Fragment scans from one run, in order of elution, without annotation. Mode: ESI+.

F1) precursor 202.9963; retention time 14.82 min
180.9846|100, 198.9953|81, 162.9731|58, 84.9610|28, 179.9825|12, 133.9722|10, 197.9907|10, 194.0122|8, 116.9714|8, 132.9784|8, 126.0534|8, 161.9674|7, 118.9725|7, 120.9794|6

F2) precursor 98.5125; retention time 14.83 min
87.0047|100, 96.0097|81, 97.0102|61, 88.0057|17, 95.0119|8, 78.0000|5, 86.0063|5, 90.9482|5, 89.0047|4, 74.9375|2, 79.0017|2

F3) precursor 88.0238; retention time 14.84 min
86.0066|100, 77.9995|29, 74.9383|12, 85.9770|9, 79.0240|8

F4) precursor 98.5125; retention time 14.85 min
87.0048|100, 96.0097|92, 97.0100|16, 88.0041|11, 95.0106|8, 86.0073|6, 78.0009|6, 79.0207|3, 88.0245|3, 90.9482|3, 87.0963|1, 88.1037|1

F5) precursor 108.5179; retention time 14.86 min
87.0049|100, 96.0099|68, 86.0076|33, 98.0145|30, 95.0114|25, 78.0001|10, 105.0149|10, 99.9480|7, 77.0014|6, 106.0016|5, 90.9479|5, 99.0139|4, 104.0151|3, 78.0146|3

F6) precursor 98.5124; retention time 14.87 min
87.0046|100, 96.0097|84, 97.0106|8, 77.9999|7, 88.0061|5, 90.9477|5, 86.0041|4, 95.0107|3, 79.0221|2, 88.0230|2, 90.0089|2, 87.0661|1

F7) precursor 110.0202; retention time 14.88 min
87.0047|100, 96.0098|71, 99.0138|31, 77.9998|9, 98.0143|7, 99.9480|7, 86.0075|6, 95.0123|5, 97.0103|5, 105.0146|4, 108.0192|3, 110.0224|2, 90.9480|2, 97.0289|2

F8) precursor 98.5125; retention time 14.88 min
87.0048|100, 96.0095|93, 95.0112|7, 77.9990|7, 90.9484|5, 97.0104|5, 86.0068|4, 88.0039|3, 88.0230|2, 90.0094|2, 76.9987|1, 82.9982|1

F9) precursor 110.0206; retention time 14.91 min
87.0048|100, 96.0099|65, 99.0135|31, 77.9998|10, 86.0073|6, 105.0150|6, 99.9483|5, 98.0147|4, 90.9479|4, 108.0190|4, 97.0102|3, 95.0122|3, 110.0204|2, 88.0057|2

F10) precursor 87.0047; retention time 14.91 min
87.0034|100, 78.0030|9

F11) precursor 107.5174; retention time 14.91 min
86.0076|100, 79.0221|55, 95.0121|50, 105.9981|43, 96.0097|19, 104.9967|17, 97.9869|12, 87.0039|11, 98.9523|10, 87.9824|8, 88.9526|8, 90.9465|7, 78.0146|7, 97.9529|6

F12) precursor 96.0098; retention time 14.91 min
96.0089|100, 87.0033|44, 79.0234|41, 94.0133|36, 85.0084|19, 87.9063|19

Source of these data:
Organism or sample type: Mus musculus
Mass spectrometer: Bruker impact HD (Q-TOF)
Time: embryonic day 15.5
Project: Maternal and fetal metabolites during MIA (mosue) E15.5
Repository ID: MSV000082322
